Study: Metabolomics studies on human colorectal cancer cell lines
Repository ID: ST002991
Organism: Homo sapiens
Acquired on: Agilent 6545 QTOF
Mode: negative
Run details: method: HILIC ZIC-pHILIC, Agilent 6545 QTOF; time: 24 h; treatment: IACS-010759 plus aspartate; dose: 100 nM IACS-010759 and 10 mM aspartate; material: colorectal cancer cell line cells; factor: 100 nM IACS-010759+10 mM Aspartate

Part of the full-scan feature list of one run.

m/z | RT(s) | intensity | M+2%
252.998 | 1610 | 1.2e4 | -
388.914 | 1625 | 1.4e4 | -
562.882 | 1626 | 1.4e4 | -
407.902 | 1630 | 5.8e4 | -
407.925 | 1630 | 3.0e4 | -
435.105 | 1632 | 3.1e4 | -
436.087 | 1633 | 1.6e4 | -
484.902 | 1637 | 5.0e4 | -
435.083 | 1639 | 5.9e4 | -
252.034 | 1639 | 3.7e4 | -
388.914 | 1640 | 1.3e4 | -
164.035 | 1641 | 1.7e4 | -
252.015 | 1642 | 7.2e4 | -
407.925 | 1642 | 3.0e4 | -
466.868 | 1644 | 1.5e4 | -
253.018 | 1645 | 1.5e4 | -
198.955 | 1645 | 1.1e4 | -
485.880 | 1647 | 2.9e4 | -
562.857 | 1647 | 2.9e4 | -
406.901 | 1649 | 2.7e5 | -
484.902 | 1649 | 5.5e4 | -
408.902 | 1649 | 4.6e4 | -
486.879 | 1649 | 2.4e4 | 14
406.924 | 1650 | 1.4e5 | -
484.879 | 1650 | 1.1e5 | -
388.914 | 1653 | 1.4e4 | -
239.140 | 1664 | 2.0e4 | -
411.090 | 1666 | 2.8e4 | 14
417.095 | 1666 | 1.8e4 | -
411.112 | 1670 | 1.3e4 | -
237.142 | 1675 | 2.6e4 | -
237.124 | 1680 | 5.3e4 | -
292.911 | 1691 | 1.2e4 | -
155.947 | 1708 | 1.5e4 | -
154.962 | 1711 | 6.8e4 | -
173.957 | 1711 | 2.7e4 | -
154.947 | 1712 | 1.3e5 | -
174.957 | 1714 | 1.8e4 | -
172.958 | 1715 | 2.3e5 | -
172.973 | 1715 | 1.2e5 | -
136.937 | 1717 | 3.1e4 | -
173.973 | 1717 | 1.3e4 | -
136.951 | 1720 | 1.6e4 | -
116.928 | 1723 | 1.7e4 | -
194.905 | 1724 | 1.2e5 | -
188.034 | 1724 | 6.8e4 | -
144.045 | 1724 | 6.2e4 | -
194.922 | 1724 | 5.8e4 | 9
188.051 | 1724 | 3.6e4 | -
406.923 | 1724 | 3.4e4 | -
144.060 | 1724 | 3.2e4 | -
170.997 | 1724 | 2.3e4 | -
195.905 | 1724 | 2.0e4 | -
272.901 | 1724 | 1.9e4 | -
223.170 | 1724 | 1.9e4 | -
267.160 | 1724 | 1.5e4 | -
188.981 | 1724 | 1.4e4 | -
293.175 | 1724 | 1.3e4 | -
176.895 | 1724 | 1.3e4 | -
171.012 | 1724 | 1.2e4 | -
240.160 | 1724 | 1.2e4 | -
406.900 | 1724 | 7.0e4 | 15
484.877 | 1724 | 4.6e4 | 20
272.882 | 1724 | 3.7e4 | 46
484.902 | 1724 | 2.5e4 | -
230.985 | 1724 | 2.3e4 | -
288.973 | 1724 | 2.3e4 | -
238.978 | 1724 | 2.2e4 | -
473.869 | 1724 | 2.0e4 | -
130.992 | 1724 | 1.7e4 | -
180.989 | 1724 | 1.6e4 | -
338.970 | 1724 | 1.4e4 | -
231.005 | 1724 | 1.2e4 | -
196.904 | 1724 | 1.2e4 | -
238.996 | 1724 | 1.2e4 | -
288.993 | 1724 | 1.1e4 | -
94.981 | 1725 | 3.1e5 | -
474.840 | 1725 | 1.9e5 | 25
396.864 | 1725 | 1.9e5 | 21
94.993 | 1725 | 1.7e5 | -
474.863 | 1725 | 1.0e5 | -
76.970 | 1725 | 6.2e4 | -
473.845 | 1725 | 4.9e4 | -
534.809 | 1725 | 4.6e4 | 32
76.981 | 1725 | 3.0e4 | -
413.880 | 1725 | 2.8e4 | -
335.921 | 1725 | 2.7e4 | -
552.819 | 1725 | 2.7e4 | 34
562.858 | 1725 | 2.3e4 | 26
588.849 | 1725 | 2.0e4 | 36
570.834 | 1725 | 1.7e4 | 36
510.868 | 1725 | 1.5e4 | 27
666.826 | 1725 | 1.3e4 | 31
455.835 | 1725 | 1.3e4 | -
257.924 | 1725 | 1.1e4 | -
336.897 | 1726 | 2.1e5 | 15
414.876 | 1726 | 1.1e5 | 21
336.917 | 1726 | 1.1e5 | -
396.886 | 1726 | 9.4e4 | 21
518.850 | 1726 | 7.8e4 | 28
578.816 | 1726 | 5.1e4 | 32
335.901 | 1726 | 5.1e4 | -
456.832 | 1726 | 5.0e4 | 29
258.920 | 1726 | 4.6e4 | 14
596.827 | 1726 | 4.5e4 | 30
395.868 | 1726 | 4.4e4 | -
440.872 | 1726 | 4.3e4 | 22
517.853 | 1726 | 3.7e4 | -
500.839 | 1726 | 3.5e4 | 26
352.856 | 1726 | 3.5e4 | 21
674.804 | 1726 | 2.7e4 | 36
700.800 | 1726 | 2.5e4 | 33
430.834 | 1726 | 2.4e4 | 27
412.824 | 1726 | 2.4e4 | 26
258.939 | 1726 | 2.3e4 | -
577.819 | 1726 | 2.3e4 | -
439.874 | 1726 | 2.1e4 | -
492.853 | 1726 | 2.1e4 | 30
95.981 | 1726 | 2.1e4 | -
656.793 | 1726 | 2.0e4 | 34
595.828 | 1726 | 1.9e4 | -
352.877 | 1726 | 1.8e4 | -
233.924 | 1726 | 1.7e4 | -
96.976 | 1726 | 1.6e4 | -
778.777 | 1726 | 1.6e4 | 50
499.842 | 1726 | 1.6e4 | -
533.813 | 1726 | 1.2e4 | -
638.783 | 1726 | 1.2e4 | 39
234.923 | 1726 | 1.2e4 | -
673.807 | 1726 | 1.2e4 | -
370.869 | 1726 | 3.6e4 | 24
198.954 | 1726 | 2.7e4 | -
622.823 | 1726 | 1.9e4 | 29
274.880 | 1726 | 1.7e4 | 17
699.803 | 1726 | 1.5e4 | -
294.891 | 1726 | 1.5e4 | -
198.970 | 1726 | 1.3e4 | -
682.790 | 1726 | 1.2e4 | 42
380.905 | 1726 | 1.1e4 | -
621.825 | 1726 | 1.1e4 | -
292.890 | 1727 | 1.1e5 | -
232.924 | 1727 | 1.1e5 | -
292.911 | 1727 | 5.6e4 | -
232.942 | 1727 | 5.4e4 | -
310.901 | 1727 | 5.0e4 | 16
310.922 | 1727 | 2.5e4 | -
293.890 | 1727 | 2.2e4 | -
294.889 | 1727 | 1.7e4 | -
115.921 | 1727 | 1.2e4 | -
96.960 | 1728 | 2.3e4 | -
126.919 | 1729 | 3.0e4 | -
126.905 | 1730 | 5.9e4 | -
1047.903 | 1730 | 1.4e4 | -
339.199 | 1737 | 1.8e4 | 9
352.075 | 1738 | 2.9e5 | 6
526.039 | 1738 | 4.0e4 | 18
325.183 | 1738 | 2.8e4 | -
325.203 | 1738 | 1.4e4 | -
251.030 | 1738 | 1.1e4 | -
397.060 | 1738 | 1.1e4 | -
352.098 | 1739 | 1.6e5 | -
526.064 | 1739 | 2.4e4 | -
135.945 | 1739 | 3.4e4 | -
311.188 | 1739 | 1.5e4 | -
135.959 | 1739 | 1.4e4 | -
396.886 | 1739 | 1.3e4 | -
164.035 | 1740 | 2.3e4 | -
137.940 | 1740 | 1.4e4 | -
164.051 | 1757 | 1.1e4 | -
344.041 | 1757 | 1.1e4 | -
252.015 | 1758 | 1.2e5 | -
436.086 | 1758 | 1.9e4 | -
435.104 | 1759 | 4.1e4 | -
248.975 | 1760 | 1.4e7 | -
249.975 | 1760 | 6.3e5 | -
249.993 | 1760 | 2.7e5 | -
208.025 | 1760 | 1.6e4 | -
471.943 | 1761 | 1.0e5 | -
498.952 | 1761 | 4.4e4 | -
498.977 | 1761 | 2.2e4 | -
135.945 | 1761 | 1.2e4 | 46
252.034 | 1762 | 6.2e4 | -
1169.974 | 1767 | 4.4e4 | -
337.926 | 1795 | 1.2e4 | -
1170.976 | 1801 | 1.1e4 | -
544.967 | 1802 | 1.6e4 | -
238.978 | 1807 | 1.3e4 | -
283.264 | 1807 | 1.1e4 | -
288.974 | 1808 | 2.1e4 | -
188.035 | 1808 | 1.9e4 | -
130.992 | 1808 | 1.8e4 | -
144.045 | 1808 | 1.5e4 | -
288.994 | 1808 | 1.1e4 | -
338.972 | 1808 | 2.5e4 | -
180.989 | 1808 | 2.5e4 | -
388.968 | 1808 | 2.2e4 | -
438.964 | 1808 | 2.1e4 | -
488.961 | 1808 | 2.0e4 | -
244.985 | 1808 | 1.5e4 | -
337.926 | 1808 | 1.4e4 | -
